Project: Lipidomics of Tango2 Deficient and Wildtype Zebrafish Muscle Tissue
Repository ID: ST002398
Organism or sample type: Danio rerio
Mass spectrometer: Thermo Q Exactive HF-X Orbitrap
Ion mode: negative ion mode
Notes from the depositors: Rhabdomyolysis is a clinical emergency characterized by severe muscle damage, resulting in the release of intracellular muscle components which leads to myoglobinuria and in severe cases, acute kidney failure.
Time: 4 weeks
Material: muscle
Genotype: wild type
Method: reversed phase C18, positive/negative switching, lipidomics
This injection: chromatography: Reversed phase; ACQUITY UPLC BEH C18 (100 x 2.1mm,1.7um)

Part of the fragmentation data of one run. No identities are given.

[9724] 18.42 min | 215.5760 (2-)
strong (>30%): 125.872
medium (5-30%): 126.880 157.863 182.859
weak (<5%): 166.992 170.870 194.988

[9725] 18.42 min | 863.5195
strong (>30%): 94.941 129.824 213.015 213.810 219.063 219.089 282.276 285.226 435.024 495.670 627.427 835.960

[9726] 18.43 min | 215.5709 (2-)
strong (>30%): 125.872
medium (5-30%): 126.880 157.862
weak (<5%): 122.893 170.871 182.860 194.987 219.063

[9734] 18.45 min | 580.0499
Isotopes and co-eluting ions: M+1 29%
strong (>30%): 580.050
medium (5-30%): 367.036
weak (<5%): 60.943 135.853 286.214 311.145 491.049 517.358 559.039 560.043

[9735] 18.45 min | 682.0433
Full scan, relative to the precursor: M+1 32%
strong (>30%): 213.014 453.033 682.043
medium (5-30%): 92.995 143.010 218.981 229.009 650.061
weak (<5%): 152.177 167.963 175.070 239.009 378.204 535.642

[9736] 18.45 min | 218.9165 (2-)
strong (>30%): 61.987 129.866 160.841 174.990 178.992 198.981 199.000 201.835
medium (5-30%): 60.589 127.870 128.870 142.898 158.893 159.893 170.987 172.883 175.037 184.876 186.887 201.880 202.886

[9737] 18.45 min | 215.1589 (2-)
strong (>30%): 125.872 157.862
medium (5-30%): 122.894 126.881 182.860 194.987
weak (<5%): 166.992 170.870

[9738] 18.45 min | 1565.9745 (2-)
strong (>30%): 108.627 126.808 256.016 496.454 710.735 1349.150

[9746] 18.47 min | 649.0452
strong (>30%): 649.046
medium (5-30%): 435.024
weak (<5%): 59.044 158.148 213.014 218.093 218.118 249.823 347.014 353.170 470.856 520.125 521.026 580.048 629.042

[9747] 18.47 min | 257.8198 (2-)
strong (>30%): 219.846 221.842

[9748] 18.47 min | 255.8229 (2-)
strong (>30%): 219.845

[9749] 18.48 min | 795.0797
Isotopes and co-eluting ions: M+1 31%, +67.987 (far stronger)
strong (>30%): 60.941 60.944 702.057 795.079
medium (5-30%): 60.894 65.016 121.832 287.795 644.859 653.742 688.587

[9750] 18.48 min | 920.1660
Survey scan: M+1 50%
strong (>30%): 165.988 213.012 311.899 339.050 385.006 483.217 702.109 920.152

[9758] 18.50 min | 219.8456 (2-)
strong (>30%): 219.845
weak (<5%): 129.866 143.898 158.885 159.894 160.841 161.857 184.876 201.835 201.879 202.887 237.856

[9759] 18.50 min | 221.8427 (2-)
strong (>30%): 221.843
weak (<5%): 145.899 161.894 162.839 176.837 177.034 184.876 186.873 202.887 203.832 204.883 219.846 239.854

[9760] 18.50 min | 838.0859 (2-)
strong (>30%): 60.593 134.502 218.980 220.187 838.088
medium (5-30%): 60.022 78.943 215.784 243.366 260.254 318.826 357.008 740.227

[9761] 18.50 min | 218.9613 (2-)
strong (>30%): 61.987 129.866 159.893 160.842 170.987 172.883 174.990 175.037 178.992 184.876 198.981 199.000 201.835 201.880
medium (5-30%): 127.869 128.870 132.990 154.992 157.885 158.892 186.888 202.886

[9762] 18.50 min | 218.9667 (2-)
strong (>30%): 61.987 127.869 129.866 158.892 160.841 170.987 172.883 174.990 175.037 178.993 184.876 198.982 199.000 201.835 202.886
medium (5-30%): 128.870 132.989 157.884 159.893 161.856 190.992 201.880

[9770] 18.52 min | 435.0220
strong (>30%): 435.023
weak (<5%): 217.274 327.007 347.013 367.019 395.008 415.019

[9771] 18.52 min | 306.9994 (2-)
strong (>30%): 307.000
medium (5-30%): 60.947 266.988 286.992 301.709
weak (<5%): 82.700 109.384 122.301 130.983 140.995 145.496 161.842 213.672 214.927 238.810 238.995 240.990 247.891

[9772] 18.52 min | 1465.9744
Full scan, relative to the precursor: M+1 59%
strong (>30%): 215.070 215.096
medium (5-30%): 117.347 139.415 155.604

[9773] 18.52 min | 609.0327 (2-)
strong (>30%): 609.033
medium (5-30%): 216.263 219.334
weak (<5%): 50.112 60.585 64.121 75.983 79.566 223.063

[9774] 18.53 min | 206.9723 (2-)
strong (>30%): 118.992 127.869 162.982
medium (5-30%): 75.002 125.872 157.863 159.860 162.838 163.846 164.895 174.860 206.972
weak (<5%): 219.312

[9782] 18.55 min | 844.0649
strong (>30%): 217.015
medium (5-30%): 96.038 163.915 256.272 617.399 645.190 844.071

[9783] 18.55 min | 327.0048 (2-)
strong (>30%): 327.005
medium (5-30%): 217.009 286.992 307.001
weak (<5%): 60.260 122.834 216.973 275.917 301.650 301.715

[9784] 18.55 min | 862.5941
strong (>30%): 82.973 213.015 530.091

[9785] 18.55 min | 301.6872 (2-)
strong (>30%): 60.944 221.842 262.884 263.890 265.887
medium (5-30%): 54.353 54.683 57.269 59.892 60.940 64.641 76.289 112.984 179.463 193.086 223.840 248.866 261.999 296.454

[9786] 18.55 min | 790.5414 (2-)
strong (>30%): 58.138 59.148 60.941 89.165 124.340 131.040 205.646 215.561 255.233 283.267 321.637 701.579 751.380

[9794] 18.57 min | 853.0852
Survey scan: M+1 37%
strong (>30%): 853.091
medium (5-30%): 60.941 60.944 104.917 213.014 288.246 628.681 664.172 701.593

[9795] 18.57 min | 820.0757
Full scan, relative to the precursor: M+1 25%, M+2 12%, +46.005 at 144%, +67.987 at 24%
strong (>30%): 215.030 820.076
medium (5-30%): 60.945 60.948 344.004 731.013

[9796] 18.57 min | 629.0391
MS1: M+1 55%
strong (>30%): 629.040
medium (5-30%): 219.002
weak (<5%): 59.973 60.073 144.087 189.122 310.871 345.289 347.011 420.410 481.011 518.340 609.042

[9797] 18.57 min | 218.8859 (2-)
strong (>30%): 61.987 129.866 160.841 172.882 174.990 198.982 199.000 201.835
medium (5-30%): 60.942 60.945 80.916 99.925 127.869 128.869 132.990 142.897 157.885 158.893 159.893 170.987 175.037 178.992 181.897 184.876 186.888 190.992 201.880 202.887 237.856

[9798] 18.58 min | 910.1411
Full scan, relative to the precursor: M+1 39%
strong (>30%): 67.966 227.914 269.331 702.274

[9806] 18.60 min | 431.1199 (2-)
strong (>30%): 173.058 199.037 231.075
medium (5-30%): 60.600 60.603 143.050 167.213 171.056 218.655 231.012 231.693 271.916 390.996 411.005 431.122
weak (<5%): 121.563 151.443

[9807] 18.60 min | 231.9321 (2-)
strong (>30%): 99.925 100.932 115.920 116.928 127.869 129.936 142.944 143.951 175.941 181.897 186.934 187.942 215.581
medium (5-30%): 60.807 70.251 84.938 98.954 113.941 128.928 141.936 144.923 147.946 157.931 159.042 159.860 160.046 167.067 183.893 185.950 186.874 186.918 204.885 208.999 215.555 218.924
weak (<5%): 85.946

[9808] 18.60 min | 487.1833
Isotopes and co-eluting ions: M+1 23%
strong (>30%): 73.040 215.755 259.107 487.184
medium (5-30%): 233.992 259.737 415.315 424.282 461.158 468.908

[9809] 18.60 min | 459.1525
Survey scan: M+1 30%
strong (>30%): 245.091
medium (5-30%): 215.222 215.249 245.119 459.154
weak (<5%): 207.063 207.965 372.155 377.141 418.990

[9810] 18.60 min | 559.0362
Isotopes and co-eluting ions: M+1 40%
strong (>30%): 559.036
medium (5-30%): 215.235
weak (<5%): 215.209 292.256 539.020

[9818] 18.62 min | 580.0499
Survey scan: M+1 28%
strong (>30%): 580.050
medium (5-30%): 367.035
weak (<5%): 60.943 177.913 395.704 471.023 491.046 559.036 560.041

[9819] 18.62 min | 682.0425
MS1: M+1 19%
strong (>30%): 213.014 453.033 682.045
medium (5-30%): 60.940 143.011 239.011 650.047
weak (<5%): 60.943 83.885 179.221 288.775 645.153
